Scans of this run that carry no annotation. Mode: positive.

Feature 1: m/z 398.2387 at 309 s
<peaks>
115.9647,32
132.0062,25
147.0817,23
162.1051,23
189.0215,26
189.1635,50
264.1777,44
310.1870,76
344.0208,22
346.9902,31
353.1992,100
353.2303,25
371.2075,85
396.2429,48
</peaks>

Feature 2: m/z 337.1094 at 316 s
<peaks>
109.0741,82
145.0961,61
167.0388,58
184.0176,79
220.0485,58
226.9513,76
235.1800,100
254.9328,58
284.3001,66
308.9944,87
309.2591,89
311.2237,89
315.1992,89
318.0049,63
</peaks>

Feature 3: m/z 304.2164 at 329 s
<peaks>
98.0140,7
98.9729,9
111.0202,12
120.0251,6
124.0279,21
133.0349,9
171.1030,15
180.1099,9
189.1142,6
192.1132,5
214.1221,64
265.1503,9
295.2103,7
304.2168,100
</peaks>

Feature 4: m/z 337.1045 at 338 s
<peaks>
151.0637,7
208.0594,8
231.0893,7
245.0859,8
268.1609,9
277.1166,7
290.1576,9
295.0901,7
298.1202,6
302.0778,7
307.1918,7
331.2312,9
335.1916,16
337.1039,100
</peaks>

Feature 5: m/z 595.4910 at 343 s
<peaks>
172.1164,2
306.2341,7
306.7322,5
307.2346,2
309.2408,100
310.2442,16
311.2460,2
449.3580,10
449.8580,5
</peaks>

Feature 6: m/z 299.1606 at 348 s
<peaks>
109.0994,48
136.0822,39
141.0695,32
185.0714,39
195.1351,59
252.1593,32
259.2676,39
268.1839,34
270.2961,100
271.2810,66
278.0305,34
280.2271,34
282.2766,98
283.2782,39
</peaks>

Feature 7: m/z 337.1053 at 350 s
<peaks>
121.1027,7
137.1016,8
141.0167,7
176.1355,8
180.9535,7
224.9506,9
230.8567,8
245.9480,7
253.1501,7
279.8597,7
288.1515,7
307.1733,7
335.2635,8
337.1035,100
</peaks>

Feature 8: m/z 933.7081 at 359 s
<peaks>
243.0910,6
261.1024,6
319.1924,10
337.2058,46
338.2070,9
343.2204,8
355.2170,98
356.2195,15
357.2272,4
373.2260,8
635.3838,5
635.4566,100
636.4608,40
637.4638,10
</peaks>

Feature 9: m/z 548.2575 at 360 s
<peaks>
120.0818,51
153.1281,71
186.0402,14
214.0306,8
232.0429,34
233.0422,11
249.0685,100
250.0697,19
251.0639,10
272.2010,82
273.2036,11
300.1955,81
301.1995,36
355.2148,7
</peaks>

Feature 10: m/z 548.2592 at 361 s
<peaks>
120.0816,26
153.1299,56
192.0683,10
232.0424,34
234.0577,14
249.0698,100
272.2028,99
273.2068,37
300.1952,82
301.2065,24
319.1932,9
412.4000,10
414.3002,9
546.3515,9
</peaks>

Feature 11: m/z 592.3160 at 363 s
<peaks>
158.0811,5
180.1019,35
181.1075,12
228.1275,8
299.1369,22
301.1544,100
302.1605,14
303.1705,36
343.1693,8
465.2195,6
466.2298,11
467.2362,6
573.2183,6
589.3413,9
</peaks>

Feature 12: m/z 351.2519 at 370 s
<peaks>
86.0957,4
95.0834,3
110.0590,3
129.1427,4
215.1058,3
246.8988,2
253.0641,2
286.9702,4
307.1266,3
344.1430,3
349.1857,4
349.2381,18
349.2875,4
351.2516,100
</peaks>

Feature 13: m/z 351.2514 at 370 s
<peaks>
131.0888,5
149.0205,6
153.0954,6
154.9417,6
174.9975,6
282.9331,5
319.1276,5
319.3052,6
329.6586,6
331.3099,12
349.1916,7
349.2365,18
349.2697,5
351.2485,100
</peaks>

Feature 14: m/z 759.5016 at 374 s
<peaks>
184.0753,12
185.0784,2
242.9871,2
286.1696,2
391.2444,100
392.1584,2
392.2476,15
538.5807,2
679.6562,2
</peaks>

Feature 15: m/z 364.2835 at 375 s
<peaks>
149.0704,4
149.1091,4
150.1094,7
163.1138,5
184.0770,4
194.9981,6
257.1065,5
261.0962,5
306.0693,6
331.1470,5
345.3292,7
346.0413,4
362.1824,4
364.2844,100
</peaks>

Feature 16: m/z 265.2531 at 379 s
<peaks>
83.0831,7
93.0523,7
93.0683,10
97.0997,9
107.0830,8
121.1014,21
125.0976,7
133.1052,7
135.1188,15
149.1321,13
164.1506,7
247.2465,28
263.1967,8
265.2497,100
</peaks>

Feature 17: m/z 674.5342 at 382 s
<peaks>
131.1182,3
184.0760,7
211.2046,3
258.0950,2
345.2357,4
346.2730,100
347.2745,20
348.2136,3
348.2803,9
351.2516,24
352.2573,6
375.2469,3
536.5414,5
537.4801,2
</peaks>

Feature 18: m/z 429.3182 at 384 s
<peaks>
85.0283,13
106.0481,11
145.0690,8
150.0013,9
256.1712,8
303.1844,10
317.1773,9
343.2272,9
357.2408,9
358.2389,9
385.1952,8
426.3525,8
427.3524,16
429.3160,100
</peaks>

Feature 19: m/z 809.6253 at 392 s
<peaks>
184.0740,24
347.1935,4
351.2508,100
352.2642,18
353.2619,13
354.2606,6
384.6766,4
481.3736,4
482.3648,9
552.5284,13
552.5617,8
553.5391,5
758.3404,4
792.5168,4
</peaks>

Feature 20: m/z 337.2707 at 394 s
<peaks>
88.0363,16
95.0583,13
162.9184,13
175.0150,14
184.0633,10
207.9339,13
246.9701,15
251.0744,10
277.2205,8
296.3232,10
298.1253,10
299.9826,11
334.8548,9
337.2739,100
</peaks>

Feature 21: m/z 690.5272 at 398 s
<peaks>
196.0600,2
321.2382,2
322.2718,24
323.2810,6
369.0590,2
391.2463,100
392.2493,28
393.2531,4
552.5341,3
</peaks>

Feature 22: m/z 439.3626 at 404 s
<peaks>
121.0986,38
203.1882,38
215.1450,35
219.1841,41
239.1511,54
266.2849,32
299.2521,34
319.1933,48
337.2105,100
355.2187,75
393.2308,54
394.2354,66
423.3652,41
439.3578,37
</peaks>

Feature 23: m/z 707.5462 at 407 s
<peaks>
164.0069,6
184.0738,46
239.1164,6
256.0494,7
353.2650,73
354.2622,18
377.2660,100
378.2704,27
541.3212,6
559.6516,7
566.5502,17
567.5665,10
704.5806,13
705.5920,11
</peaks>

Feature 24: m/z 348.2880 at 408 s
<peaks>
124.0936,7
125.1339,5
153.0578,4
163.0159,4
201.7782,5
235.0026,4
251.1277,4
301.2383,3
303.1875,5
315.1998,6
348.2851,100
</peaks>

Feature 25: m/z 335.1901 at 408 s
<peaks>
163.0026,28
168.9960,89
179.0680,43
187.1488,33
189.0080,100
206.0974,40
227.0352,37
238.0628,35
267.0850,31
292.9503,32
331.1537,61
333.1773,28
333.2894,28
335.1913,39
</peaks>

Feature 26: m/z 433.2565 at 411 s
<peaks>
90.9764,17
174.9994,10
226.0392,9
236.9243,9
284.2835,9
320.2814,8
331.1788,10
361.1150,9
375.2484,8
391.3484,9
405.1674,9
412.8030,10
418.1740,9
433.2583,100
</peaks>

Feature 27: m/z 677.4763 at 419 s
<peaks>
127.0325,7
161.0910,8
184.0035,7
184.0725,52
184.1128,7
401.2696,6
422.2488,7
536.5452,17
537.4842,15
538.5033,16
538.5463,6
675.4778,7
675.5424,16
677.4863,100
</peaks>

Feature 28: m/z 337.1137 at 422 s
<peaks>
95.0824,77
107.0866,87
114.0899,67
121.0984,72
125.0074,100
150.0654,85
185.0519,87
235.2484,67
261.2750,82
278.1023,67
296.0972,67
314.7017,74
327.2999,72
335.3418,80
</peaks>

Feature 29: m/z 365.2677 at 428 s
<peaks>
109.1000,8
119.0838,7
120.0909,8
133.1059,9
185.0368,9
223.1300,6
274.8657,7
275.0832,8
299.1900,8
317.2070,6
329.3018,7
332.6974,8
363.3019,14
365.2669,100
</peaks>

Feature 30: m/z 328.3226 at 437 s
<peaks>
96.0889,5
125.1392,9
130.0872,8
179.1056,6
182.0650,6
184.0712,6
197.8945,5
207.2149,6
238.9159,5
285.2779,8
310.3139,13
311.2916,12
326.3725,9
328.3205,100
</peaks>

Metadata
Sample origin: Homo sapiens
Acquired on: impact
Study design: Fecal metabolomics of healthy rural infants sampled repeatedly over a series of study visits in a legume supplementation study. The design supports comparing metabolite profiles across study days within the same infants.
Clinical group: healthy
Extract: ethanol-water (9:1)
Time: day 2
Method: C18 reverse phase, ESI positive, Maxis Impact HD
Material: feces
Project: Malawi Legume Study
Keywords: Stool, metabolomics
